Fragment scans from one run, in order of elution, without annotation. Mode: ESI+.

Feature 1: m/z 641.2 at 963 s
(220.9,96)
(232.8,54)
(239.0,56)
(247.0,53)
(273.1,46)
(321.0,45)
(322.9,53)
(343.4,49)
(355.0,107)
(373.0,62)
(376.9,70)
(383.0,56)
(401.1,83)
(415.0,86)
(431.0,43)
(433.1,52)
(461.0,53)
(483.0,127)
(489.1,47)
(507.2,90)
(525.0,80)
(535.0,44)
(545.1,95)
(549.1,907)
(563.1,535)
(567.1,76)
(581.2,244)
(623.2,999)

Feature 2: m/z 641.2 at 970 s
(221.1,91)
(222.9,46)
(235.1,47)
(263.1,43)
(313.1,62)
(321.0,84)
(322.9,114)
(332.8,44)
(343.1,131)
(355.2,68)
(369.1,60)
(377.0,135)
(389.3,53)
(401.2,59)
(406.9,50)
(415.0,69)
(433.1,66)
(437.0,44)
(461.0,62)
(482.9,71)
(507.3,182)
(531.2,75)
(545.3,55)
(549.1,999)
(563.2,532)
(581.2,188)
(605.2,50)
(623.2,882)

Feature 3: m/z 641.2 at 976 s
(180.9,60)
(220.9,205)
(235.0,61)
(238.8,91)
(262.8,92)
(289.1,68)
(303.3,60)
(313.0,63)
(323.0,88)
(329.6,61)
(355.2,94)
(363.5,149)
(377.1,124)
(395.5,61)
(400.9,97)
(415.0,58)
(416.2,65)
(433.0,88)
(483.1,100)
(489.1,61)
(535.0,58)
(545.2,92)
(549.1,999)
(563.1,415)
(581.1,258)
(605.0,105)
(623.1,816)
(641.1,86)

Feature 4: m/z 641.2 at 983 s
(189.0,75)
(210.8,67)
(217.9,72)
(220.9,126)
(236.8,60)
(289.1,56)
(313.6,54)
(322.8,104)
(343.0,82)
(349.1,82)
(354.9,90)
(359.0,58)
(372.9,88)
(377.1,173)
(401.3,110)
(457.1,138)
(464.7,55)
(483.2,71)
(507.2,134)
(525.1,72)
(535.2,110)
(545.2,175)
(548.5,65)
(549.1,999)
(563.1,468)
(581.1,274)
(605.0,73)
(623.1,837)

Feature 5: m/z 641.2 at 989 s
(206.9,87)
(209.1,75)
(217.1,103)
(220.9,290)
(287.0,82)
(298.8,131)
(314.9,173)
(322.9,170)
(343.0,72)
(345.0,85)
(355.0,73)
(364.0,96)
(376.9,99)
(395.3,75)
(427.1,100)
(431.1,77)
(432.8,126)
(469.1,79)
(470.9,83)
(483.1,91)
(491.4,110)
(497.2,91)
(545.0,155)
(549.1,999)
(563.1,367)
(581.1,237)
(623.2,951)
(641.3,81)

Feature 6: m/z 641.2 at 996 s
(211.0,61)
(220.9,188)
(248.9,63)
(250.7,59)
(259.2,81)
(289.0,103)
(303.2,59)
(309.1,70)
(312.1,52)
(313.0,61)
(322.9,71)
(338.1,77)
(355.0,89)
(364.0,125)
(372.8,79)
(389.2,59)
(408.8,60)
(415.0,111)
(432.9,85)
(436.2,68)
(470.8,119)
(507.1,164)
(523.1,61)
(545.2,72)
(549.1,999)
(563.2,502)
(581.1,181)
(623.2,749)

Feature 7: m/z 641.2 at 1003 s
(190.2,80)
(202.9,137)
(245.1,72)
(246.6,126)
(281.2,108)
(299.1,121)
(303.0,78)
(311.0,85)
(312.3,112)
(315.0,86)
(323.0,309)
(347.0,168)
(357.1,91)
(373.2,96)
(401.1,303)
(433.0,91)
(451.0,81)
(467.1,76)
(483.3,103)
(488.9,87)
(507.4,117)
(540.8,150)
(549.1,963)
(563.2,515)
(580.2,138)
(581.3,337)
(608.8,314)
(623.1,999)

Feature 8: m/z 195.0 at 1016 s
(87.8,23)
(88.7,102)
(106.9,25)
(129.7,24)
(132.8,109)
(137.9,999)
(138.9,83)
(150.6,25)
(176.1,54)
(176.8,45)
(177.8,50)
(194.9,188)

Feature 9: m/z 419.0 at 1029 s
(197.9,29)
(215.9,23)
(263.9,30)
(281.9,66)
(299.1,46)
(299.9,52)
(317.0,42)
(317.9,34)
(335.0,130)
(383.0,146)
(400.9,999)

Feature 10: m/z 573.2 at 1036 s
(473.1,999)
(474.1,271)
(501.1,88)
(502.1,40)
(573.1,306)

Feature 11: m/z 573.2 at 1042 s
(473.1,999)
(474.1,297)
(501.2,76)
(573.2,415)

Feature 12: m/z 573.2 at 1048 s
(473.1,999)
(474.1,272)
(501.2,114)
(573.1,345)

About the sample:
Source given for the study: six distinct collections of cyanobacteria
Mass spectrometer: LCQ Classic
Preparation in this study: Cyanobacterial extracts fractionated into nine fractions by polarity; LC-MS/MS on an LCQ Classic.
This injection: fraction: F
Data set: Molecular networking as a dereplication strategy-Figure 3
Repository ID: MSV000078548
